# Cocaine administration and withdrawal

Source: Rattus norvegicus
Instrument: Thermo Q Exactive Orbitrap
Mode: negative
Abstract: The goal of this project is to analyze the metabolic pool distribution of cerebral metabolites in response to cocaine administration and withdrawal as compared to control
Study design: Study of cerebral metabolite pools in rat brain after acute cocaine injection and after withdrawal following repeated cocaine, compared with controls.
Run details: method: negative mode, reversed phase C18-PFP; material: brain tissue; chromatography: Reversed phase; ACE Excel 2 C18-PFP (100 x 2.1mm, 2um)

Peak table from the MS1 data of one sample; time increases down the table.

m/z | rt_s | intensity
461.3 | 272 | 8.2e3
268.1 | 272 | 7.1e3
944.9 | 272 | 5.4e3
341.3 | 273 | 3.0e4
444.3 | 273 | 2.0e4
607.4 | 273 | 5.2e3
425.1 | 273 | 1.1e4
436.2 | 273 | 8.6e3
340.5 | 273 | 7.2e3
211.1 | 274 | 1.6e4
246.1 | 274 | 1.1e4
761.1 | 274 | 8.1e3
951.9 | 274 | 1.3e4
174.3 | 274 | 7.6e3
761.5 | 274 | 7.3e3
215.2 | 275 | 1.2e4
283.2 | 275 | 1.2e4
212.2 | 275 | 5.4e3
952.3 | 275 | 5.3e3
403.3 | 275 | 2.7e4
307.2 | 275 | 9.1e3
424.3 | 276 | 7.8e3
476.3 | 276 | 7.2e3
446.3 | 276 | 7.1e3
530.0 | 276 | 5.5e3
262.1 | 277 | 1.5e4
278.2 | 277 | 8.8e3
474.3 | 277 | 8.5e3
264.2 | 277 | 8.3e3
484.8 | 277 | 7.0e3
366.2 | 277 | 6.7e3
169.1 | 277 | 6.3e3
552.1 | 277 | 5.4e3
452.3 | 277 | 1.2e4
291.1 | 277 | 8.4e3
209.1 | 277 | 7.3e3
557.8 | 277 | 5.7e3
187.1 | 277 | 5.2e3
621.5 | 278 | 2.8e4
871.5 | 278 | 5.9e3
226.2 | 278 | 5.5e3
460.3 | 278 | 6.0e3
463.5 | 278 | 5.9e3
643.4 | 278 | 5.3e3
609.3 | 279 | 1.5e4
398.9 | 279 | 1.4e4
588.0 | 279 | 1.3e4
315.2 | 279 | 6.5e3
653.1 | 279 | 5.2e3
338.2 | 279 | 1.1e4
610.4 | 279 | 1.1e4
901.6 | 279 | 1.1e4
227.2 | 279 | 9.6e3
221.2 | 279 | 8.2e3
421.1 | 279 | 7.8e3
482.2 | 279 | 7.2e3
631.2 | 279 | 6.7e3
671.1 | 279 | 6.2e3
236.2 | 279 | 6.2e3
777.2 | 279 | 5.5e3
299.3 | 280 | 3.1e4
606.2 | 280 | 6.9e3
416.3 | 280 | 6.7e3
689.3 | 280 | 6.4e3
627.1 | 280 | 6.3e3
755.1 | 280 | 6.3e3
795.2 | 280 | 6.1e3
602.6 | 280 | 5.8e3
649.4 | 280 | 5.2e3
417.0 | 280 | 2.6e4
439.2 | 280 | 1.7e4
523.1 | 280 | 9.8e3
373.3 | 280 | 8.1e3
375.3 | 280 | 7.4e3
545.2 | 280 | 6.2e3
668.1 | 280 | 6.1e3
405.2 | 280 | 5.4e3
883.9 | 280 | 5.2e3
522.7 | 281 | 1.1e4
101.0 | 281 | 9.6e3
444.2 | 281 | 6.3e3
414.3 | 281 | 5.4e3
424.3 | 281 | 8.0e3
269.1 | 282 | 5.8e3
348.3 | 282 | 5.3e3
364.2 | 282 | 3.5e4
250.8 | 282 | 8.6e3
448.1 | 282 | 8.3e3
253.1 | 282 | 6.6e3
470.0 | 282 | 5.2e3
167.0 | 283 | 1.2e4
225.1 | 283 | 7.2e3
441.3 | 283 | 5.2e3
357.1 | 283 | 2.4e4
339.3 | 283 | 8.0e3
271.2 | 283 | 7.6e3
487.5 | 283 | 5.5e3
401.0 | 284 | 8.5e3
315.2 | 284 | 5.4e3
301.2 | 284 | 1.0e4
440.4 | 284 | 7.2e3
206.9 | 284 | 5.6e3
272.9 | 285 | 8.2e3
370.4 | 285 | 5.8e3
484.5 | 285 | 5.7e3
372.4 | 285 | 5.2e3
380.3 | 286 | 6.4e3
356.5 | 287 | 1.6e4
425.2 | 287 | 1.6e4
213.2 | 287 | 1.4e4
320.2 | 287 | 8.3e3
340.3 | 287 | 7.5e3
286.9 | 287 | 6.0e3
193.1 | 287 | 5.5e3
303.2 | 287 | 1.0e4
281.2 | 287 | 8.2e3
362.3 | 287 | 5.8e3
363.0 | 288 | 1.2e4
359.3 | 288 | 3.4e4
227.2 | 288 | 1.4e4
502.3 | 288 | 8.2e3
179.1 | 288 | 5.4e3
374.2 | 289 | 2.6e4
348.1 | 289 | 1.9e4
350.1 | 289 | 8.9e3
809.0 | 289 | 7.5e3
228.3 | 289 | 5.2e3
505.8 | 289 | 1.9e4
209.1 | 289 | 1.6e4
527.5 | 289 | 8.8e3
463.7 | 289 | 5.4e3
351.2 | 289 | 5.4e3
406.3 | 289 | 2.8e4
428.3 | 289 | 8.3e3
471.3 | 289 | 7.3e3
317.2 | 289 | 7.3e3
534.2 | 289 | 5.6e3
405.4 | 290 | 2.4e4
859.5 | 290 | 9.2e3
427.4 | 290 | 9.1e3
345.5 | 290 | 3.5e4
344.5 | 290 | 2.3e4
343.5 | 290 | 1.6e4
342.5 | 290 | 1.0e4
172.2 | 290 | 5.6e3
341.5 | 291 | 7.6e3
999.8 | 291 | 3.3e4
857.2 | 291 | 3.3e4
505.4 | 291 | 9.1e3
322.3 | 291 | 7.1e3
912.6 | 291 | 6.4e3
856.7 | 291 | 5.7e3
965.8 | 291 | 5.7e3
335.2 | 292 | 3.4e4
337.3 | 292 | 1.7e4
693.5 | 292 | 1.7e4
441.2 | 292 | 1.2e4
325.3 | 292 | 9.5e3
334.4 | 292 | 8.5e3
453.4 | 292 | 6.8e3
861.9 | 292 | 6.3e3
433.2 | 292 | 5.7e3
524.7 | 292 | 5.4e3
239.2 | 292 | 9.1e3
915.3 | 292 | 7.1e3
287.2 | 293 | 3.0e4
431.3 | 293 | 1.2e4
455.4 | 293 | 3.2e4
477.3 | 293 | 9.7e3
348.3 | 293 | 9.0e3
778.0 | 293 | 6.8e3
180.2 | 293 | 6.8e3
498.8 | 293 | 5.6e3
229.1 | 294 | 3.0e4
298.3 | 294 | 1.8e4
184.1 | 294 | 1.5e4
491.3 | 294 | 8.6e3
481.1 | 294 | 7.9e3
303.1 | 294 | 6.9e3
380.4 | 294 | 2.5e4
973.0 | 294 | 1.5e4
520.4 | 294 | 1.4e4
950.8 | 294 | 9.9e3
521.4 | 294 | 9.1e3
405.1 | 294 | 6.6e3
155.0 | 294 | 5.9e3
833.3 | 294 | 5.8e3
945.0 | 294 | 5.6e3
316.3 | 294 | 5.5e3
257.1 | 294 | 1.5e4
195.1 | 294 | 1.2e4
260.1 | 294 | 1.1e4
398.3 | 294 | 9.9e3
821.8 | 294 | 7.1e3
390.3 | 294 | 6.8e3
307.1 | 294 | 5.4e3
987.8 | 294 | 5.2e3
311.3 | 295 | 1.7e4
434.3 | 295 | 7.8e3
563.3 | 295 | 7.2e3
484.3 | 295 | 5.8e3
688.9 | 295 | 5.5e3
535.5 | 295 | 1.5e4
183.1 | 295 | 1.0e4
483.2 | 295 | 8.2e3
433.4 | 295 | 7.7e3
908.9 | 295 | 5.6e3
297.2 | 296 | 3.3e4
848.3 | 296 | 1.2e4
263.1 | 296 | 7.3e3
403.3 | 296 | 7.2e3
346.9 | 296 | 6.9e3
299.3 | 296 | 6.2e3
376.3 | 296 | 2.5e4
360.2 | 296 | 6.8e3
552.9 | 296 | 5.6e3
565.2 | 296 | 5.3e3
250.3 | 297 | 2.0e4
488.0 | 297 | 9.8e3
342.2 | 297 | 8.3e3
571.5 | 297 | 5.6e3
265.2 | 297 | 2.0e4
490.8 | 297 | 1.4e4
253.2 | 297 | 1.3e4
371.2 | 297 | 5.3e3
399.2 | 298 | 1.6e4
339.3 | 298 | 1.5e4
319.3 | 298 | 1.4e4
207.1 | 298 | 1.0e4
301.2 | 298 | 1.0e4
358.2 | 298 | 1.0e4
344.2 | 298 | 9.9e3
457.4 | 298 | 8.3e3
765.7 | 298 | 7.5e3
272.7 | 298 | 7.0e3
907.3 | 298 | 6.3e3
487.3 | 298 | 5.3e3
449.2 | 298 | 3.0e4
450.3 | 298 | 1.5e4
380.2 | 298 | 1.2e4
382.2 | 298 | 1.1e4
309.2 | 298 | 9.4e3
954.8 | 298 | 6.0e3
203.1 | 298 | 6.0e3
475.5 | 299 | 1.3e4
474.8 | 299 | 1.2e4
990.6 | 299 | 1.1e4
932.1 | 299 | 9.5e3
369.1 | 299 | 9.2e3
361.2 | 299 | 8.0e3
846.5 | 299 | 7.7e3
350.4 | 299 | 5.2e3
195.1 | 299 | 2.8e4
248.2 | 299 | 2.4e4
519.2 | 299 | 2.0e4
325.3 | 299 | 1.2e4
536.4 | 299 | 1.2e4
400.3 | 299 | 1.2e4
277.2 | 299 | 9.9e3
625.1 | 299 | 9.8e3
602.2 | 299 | 8.0e3
432.4 | 299 | 6.0e3
372.3 | 299 | 5.9e3
731.2 | 299 | 5.8e3
389.3 | 299 | 5.2e3
664.0 | 299 | 5.2e3
603.3 | 299 | 5.2e3
464.4 | 300 | 2.4e4
343.3 | 300 | 1.7e4
891.8 | 300 | 9.6e3
846.0 | 300 | 6.7e3
918.5 | 300 | 5.8e3
388.4 | 300 | 5.6e3
631.3 | 300 | 5.4e3
553.3 | 300 | 9.9e3
504.4 | 300 | 7.9e3
951.9 | 300 | 7.6e3
923.4 | 300 | 6.6e3
558.1 | 300 | 6.3e3
902.0 | 300 | 6.1e3
527.3 | 300 | 5.5e3
539.0 | 301 | 2.8e4
292.2 | 301 | 2.7e4
943.3 | 301 | 2.5e4
429.3 | 301 | 2.2e4
235.2 | 301 | 2.2e4
513.1 | 301 | 1.7e4
859.5 | 301 | 1.7e4
453.2 | 301 | 1.2e4
903.2 | 301 | 9.7e3
904.4 | 301 | 9.6e3
951.3 | 301 | 9.4e3
383.2 | 301 | 9.4e3
965.4 | 301 | 9.2e3
355.2 | 301 | 9.0e3
700.4 | 301 | 8.0e3
963.4 | 301 | 7.9e3
817.5 | 301 | 7.5e3
456.3 | 301 | 5.6e3
702.5 | 301 | 5.3e3
217.2 | 301 | 1.4e4
505.0 | 301 | 1.2e4
574.9 | 301 | 9.6e3
998.3 | 301 | 8.7e3
979.3 | 301 | 8.1e3
367.3 | 301 | 7.8e3
629.4 | 301 | 7.1e3
855.3 | 301 | 6.4e3
949.5 | 301 | 6.3e3
549.1 | 301 | 6.2e3
601.0 | 301 | 5.2e3
618.5 | 301 | 5.1e3
211.1 | 302 | 2.8e4
447.3 | 302 | 2.3e4
215.2 | 302 | 1.8e4
313.3 | 302 | 1.5e4
996.4 | 302 | 1.1e4
268.2 | 302 | 8.2e3
298.4 | 302 | 8.1e3
533.3 | 302 | 7.1e3
598.1 | 302 | 6.6e3
512.4 | 302 | 6.5e3
913.3 | 302 | 6.3e3
630.9 | 302 | 6.1e3
532.3 | 302 | 6.0e3
594.4 | 302 | 5.3e3
580.3 | 302 | 5.2e3
449.2 | 302 | 3.5e4
299.0 | 302 | 2.2e4
341.4 | 302 | 2.2e4
285.2 | 302 | 1.2e4
378.2 | 302 | 9.3e3
451.3 | 302 | 9.1e3
534.3 | 302 | 6.2e3
653.3 | 302 | 5.7e3
531.4 | 302 | 8.6e3
511.3 | 302 | 8.5e3
433.3 | 302 | 8.5e3
607.3 | 303 | 2.0e4
393.1 | 303 | 1.2e4
348.6 | 303 | 9.3e3
821.1 | 303 | 9.2e3
326.4 | 303 | 7.6e3
843.1 | 303 | 5.9e3
230.2 | 303 | 1.7e4
294.3 | 303 | 1.0e4
358.2 | 303 | 8.3e3
938.4 | 303 | 6.8e3
481.3 | 303 | 5.8e3
947.9 | 303 | 5.6e3
349.3 | 303 | 5.6e3
463.3 | 303 | 5.3e3
206.3 | 304 | 1.3e4
459.5 | 304 | 1.0e4
441.3 | 304 | 6.5e3
938.9 | 304 | 6.3e3
529.2 | 304 | 5.9e3
477.2 | 304 | 5.7e3
831.4 | 304 | 5.6e3
400.1 | 304 | 5.6e3
974.2 | 304 | 5.5e3
291.2 | 304 | 2.0e4
205.2 | 304 | 1.2e4
950.2 | 304 | 1.1e4
413.3 | 304 | 8.5e3
405.4 | 304 | 7.5e3
924.9 | 304 | 7.3e3
352.4 | 304 | 7.3e3
987.4 | 304 | 5.8e3
323.2 | 304 | 5.5e3
799.3 | 304 | 5.5e3
601.5 | 304 | 5.4e3
440.6 | 304 | 5.3e3
185.1 | 305 | 2.7e4
463.0 | 305 | 2.1e4
361.0 | 305 | 2.0e4
868.6 | 305 | 1.3e4
353.2 | 305 | 1.2e4
233.2 | 305 | 1.1e4
932.3 | 305 | 7.7e3
859.4 | 305 | 7.6e3
418.3 | 305 | 7.4e3
841.0 | 305 | 6.6e3
579.2 | 305 | 6.0e3
524.4 | 305 | 5.2e3
632.5 | 305 | 5.1e3
879.3 | 305 | 1.7e4
975.3 | 305 | 1.4e4
385.4 | 305 | 1.2e4
379.2 | 305 | 6.8e3
656.4 | 305 | 6.3e3
934.2 | 305 | 6.2e3
505.4 | 305 | 5.9e3
655.4 | 305 | 5.7e3
525.2 | 305 | 5.6e3
882.5 | 305 | 5.5e3
517.2 | 305 | 2.6e4
209.2 | 305 | 1.6e4
357.0 | 305 | 1.3e4
479.3 | 305 | 1.3e4
